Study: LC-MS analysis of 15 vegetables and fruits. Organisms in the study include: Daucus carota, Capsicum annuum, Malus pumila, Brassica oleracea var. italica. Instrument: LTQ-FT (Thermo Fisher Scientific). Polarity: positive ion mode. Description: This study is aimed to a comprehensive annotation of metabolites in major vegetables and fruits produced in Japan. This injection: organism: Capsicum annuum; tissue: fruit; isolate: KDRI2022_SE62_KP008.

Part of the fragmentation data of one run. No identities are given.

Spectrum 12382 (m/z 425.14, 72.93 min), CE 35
m/z	137.20	184.93	193.05	197.14	237.21	253.38	269.75	282.17	304.37	305.40	307.17	315.22	365.03	367.41	377.28	384.06	389.17	401.84	406.39	407.31	409.90	413.07
abundance	10	13	15	19	16	9	19	16	69	17	14	9	29	19	14	11	15	20	79	100	12	55

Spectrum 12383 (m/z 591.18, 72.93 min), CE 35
m/z	207.02	230.99	245.04	248.84	252.96	291.44	309.23	374.99	385.43	392.89	393.55	410.38	411.00	484.79	530.86	544.55	548.66	554.91	564.41	572.99	573.79	576.28
abundance	11	35	9	100	7	8	54	16	6	73	18	31	90	13	20	7	17	11	17	96	13	11

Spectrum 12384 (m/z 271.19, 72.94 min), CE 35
m/z	94.95	110.88	123.04	128.83	142.96	146.92	155.05	161.37	171.07	189.02	193.18	197.13	201.13	211.01	212.93	215.00	227.06	229.06	235.00	243.14	253.05	254.05
abundance	4	5	6	4	5	10	5	3	3	4	4	7	6	5	3	8	4	5	10	6	100	3

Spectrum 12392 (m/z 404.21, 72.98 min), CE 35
m/z	387.00
abundance	100

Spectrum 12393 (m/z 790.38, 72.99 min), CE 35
m/z	232.75	361.23	366.95	398.14	404.20	408.92	440.59	444.23	557.27	616.43	627.39	631.73	645.10	692.18	700.36	717.46	743.12	744.45	745.56	757.65	771.57	772.38
abundance	100	21	29	22	40	57	25	43	18	51	23	29	20	25	18	53	43	40	40	39	85	96

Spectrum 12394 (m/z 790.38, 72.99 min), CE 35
m/z	331.13	354.68	367.36	403.74	404.38	495.26	499.32	525.49	532.62	533.66	569.38	579.76	589.07	595.22	613.59	619.74	659.27	705.33	747.42	762.48	772.28	790.43
abundance	32	32	39	29	44	21	19	21	20	68	19	16	36	44	96	100	28	99	42	43	31	59

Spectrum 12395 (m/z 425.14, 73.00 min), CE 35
m/z	183.33	209.24	223.15	229.21	232.98	266.93	277.00	283.13	299.48	304.28	307.36	328.20	328.98	337.21	351.19	365.58	389.47	394.35	396.56	404.66	406.41	407.40
abundance	6	7	6	7	8	7	14	6	7	38	9	8	6	16	15	5	8	8	13	5	38	100

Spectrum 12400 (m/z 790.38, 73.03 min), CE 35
m/z	270.96	346.42	404.03	409.23	525.78	541.55	550.71	561.92	583.45	591.06	614.52	627.42	628.34	677.17	692.63	745.45	753.98	757.18	758.23	771.61	772.68
abundance	39	26	22	25	51	36	26	63	39	46	29	26	85	100	30	21	51	32	75	28	23

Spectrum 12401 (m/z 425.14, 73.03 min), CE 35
m/z	135.20	226.25	251.31	261.08	266.54	281.27	285.08	293.33	304.51	305.53	311.22	351.48	352.81	365.14	366.02	379.36	381.31	382.24	389.31	406.27	407.35	408.27
abundance	19	16	14	17	28	11	15	15	100	22	13	21	19	13	22	22	12	19	37	100	78	13

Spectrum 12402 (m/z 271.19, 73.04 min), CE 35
m/z	76.83	122.89	126.99	128.85	135.11	145.06	147.05	149.01	155.00	157.13	170.98	173.06	192.96	201.11	210.97	215.02	225.20	229.12	235.05	243.21	253.13	271.04
abundance	4	6	6	8	5	4	5	4	7	5	5	3	7	9	6	9	4	6	7	4	100	4

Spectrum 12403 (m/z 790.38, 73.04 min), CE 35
m/z	269.28	347.52	419.26	497.41	509.65	531.23	547.82	549.21	577.30	607.05	611.34	613.14	629.46	643.32	663.22	670.70	679.27	697.49	705.62	747.44	759.42	782.79
abundance	13	15	14	9	12	15	17	5	8	9	9	34	19	5	31	7	28	5	10	100	18	11

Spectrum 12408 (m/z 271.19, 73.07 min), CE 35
m/z	76.74	122.93	128.95	142.85	146.94	149.03	159.12	161.00	170.93	175.16	187.00	189.01	211.22	214.99	225.15	229.21	243.10	253.18	262.11
abundance	3	4	3	5	6	4	3	3	4	5	3	3	5	9	6	7	5	100	10

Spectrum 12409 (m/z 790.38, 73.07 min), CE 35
m/z	309.47	404.04	409.53	495.14	546.49	614.17	627.02	631.27	688.23	689.29	692.39	704.44	728.58	729.54	731.40	732.78	746.60	758.51
abundance	20	96	19	34	29	44	98	48	33	18	23	14	100	35	32	17	18	19

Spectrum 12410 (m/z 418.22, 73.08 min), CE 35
m/z	267.02	280.97	369.26	387.09
abundance	4	8	7	100

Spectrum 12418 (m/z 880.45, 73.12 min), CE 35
m/z	296.24	352.12	353.39	408.35	514.07	551.22	569.46	570.56	663.91	699.68	712.97	718.29	794.86	805.33	807.33	817.19	820.20	829.84	845.42	848.64	862.64	863.30
abundance	40	42	30	60	17	63	42	36	53	19	25	74	40	55	49	74	21	100	24	24	40	34

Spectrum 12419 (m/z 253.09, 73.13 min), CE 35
m/z	103.79	104.81	129.10	130.00	151.03	151.99	152.91	167.92	169.12	169.98	176.05	179.95	183.06	193.03	198.13	206.07	210.01	217.86	226.09	236.06	239.14	253.17
abundance	3	4	9	11	100	97	7	4	3	5	6	7	5	3	6	8	4	6	21	18	18	18

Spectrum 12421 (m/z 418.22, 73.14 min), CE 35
m/z	266.92	281.09	355.27	369.08	387.16	400.24
abundance	5	7	5	9	100	4

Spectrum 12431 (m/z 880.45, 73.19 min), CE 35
m/z	300.13	317.19	465.48	531.43	551.38	556.12	570.43	651.31	721.14	766.46	774.04	783.23	789.94	801.69	814.04	819.35	849.30	857.52	861.50	862.62
abundance	30	20	8	19	100	4	7	8	15	28	29	13	13	11	7	11	13	18	30	64

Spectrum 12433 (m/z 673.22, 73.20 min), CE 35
m/z	335.34	354.61	371.25	417.55	476.03	485.11	510.62	511.37	517.16	540.39	570.44	610.25	611.27	613.32	625.83	626.96	627.97	635.57	641.14	654.82	655.57	656.34
abundance	23	62	25	31	31	19	24	28	30	21	35	22	41	26	70	25	39	32	22	38	100	32

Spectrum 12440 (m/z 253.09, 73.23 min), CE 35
m/z	105.91	128.87	129.88	150.89	151.92	152.97	168.15	169.87	180.19	186.19	198.13	226.06	239.01	253.08
abundance	3	10	14	100	93	3	3	5	3	4	8	14	23	18

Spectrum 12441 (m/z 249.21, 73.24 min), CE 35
m/z	122.90	128.66	137.05	150.27	172.87	185.17	193.14	207.31	208.12	219.96	221.39	222.06	229.75	231.22	236.45
abundance	13	20	28	19	100	46	42	15	16	15	29	31	23	22	39

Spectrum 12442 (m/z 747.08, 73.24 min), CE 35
m/z	239.10	379.09	387.20	429.06	439.35	456.85	465.26	497.02	503.31	513.52	520.20	547.39	553.35	559.33	574.48	584.51	585.31	597.45	668.51	681.45	715.41	729.05
abundance	61	35	66	24	26	69	56	49	64	30	67	100	70	30	67	68	92	48	67	25	89	43

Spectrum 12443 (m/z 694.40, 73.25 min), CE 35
m/z	213.30	243.16	261.19	279.05	291.80	299.44	309.42	323.05	335.31	353.20	412.29	421.16	497.41	514.82	564.37	604.32	650.14	653.31	659.47	663.39	676.07	676.77
abundance	4	16	14	6	4	5	12	8	21	100	5	4	6	12	4	9	6	8	11	8	59	57

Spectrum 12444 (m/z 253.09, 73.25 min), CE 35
m/z	95.00	121.13	128.91	129.95	130.95	150.95	152.01	152.88	154.11	155.12	168.99	180.19	181.07	183.10	197.12	199.16	209.09	213.47	227.11	237.08	239.12	240.03
abundance	4	3	5	31	7	40	97	100	5	4	11	4	4	6	6	7	8	5	24	22	9	34

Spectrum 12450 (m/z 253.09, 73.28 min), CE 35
m/z	102.92	124.83	128.94	129.91	130.88	150.90	151.95	152.97	154.02	157.18	167.08	169.18	184.82	187.24	192.05	194.98	209.13	225.06	227.05	237.06	240.10	253.17
abundance	3	4	10	14	5	38	70	100	6	5	5	5	6	3	4	3	5	6	18	17	16	4

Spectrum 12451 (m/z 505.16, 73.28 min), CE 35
m/z	209.12	236.97	253.14	254.56	267.01	287.02	299.15	309.51	311.35	325.33	395.13	407.38	417.13	433.45	437.98	441.16	461.36	462.20	472.71	487.30	488.32	496.85
abundance	10	13	41	19	18	13	12	23	8	15	11	10	18	8	8	9	19	15	10	100	8	13

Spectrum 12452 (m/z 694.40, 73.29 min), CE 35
m/z	227.13	233.39	243.40	261.16	332.26	335.30	353.28	359.35	423.07	442.23	497.31	515.10	549.43	559.18	560.00	619.13	634.92	644.21	659.32	662.94	676.09	676.99
abundance	6	4	6	18	4	14	100	4	8	6	10	6	14	8	6	4	7	4	11	5	37	23

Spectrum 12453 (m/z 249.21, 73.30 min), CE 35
m/z	94.87	100.67	115.00	148.10	173.32	174.94	185.26	189.09	190.87	231.13	249.00
abundance	19	32	100	11	45	21	20	43	31	96	14

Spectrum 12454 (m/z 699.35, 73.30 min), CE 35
m/z	347.15	537.31	538.40
abundance	4	100	21

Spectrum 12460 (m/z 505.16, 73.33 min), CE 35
m/z	151.04	163.08	215.24	235.22	251.12	253.12	255.21	261.78	265.12	271.23	300.34	309.25	312.98	325.17	405.35	431.15	435.36	451.56	459.42	487.32	496.05	504.89
abundance	8	12	10	12	9	100	10	13	8	7	7	12	10	38	9	38	7	14	7	76	13	12
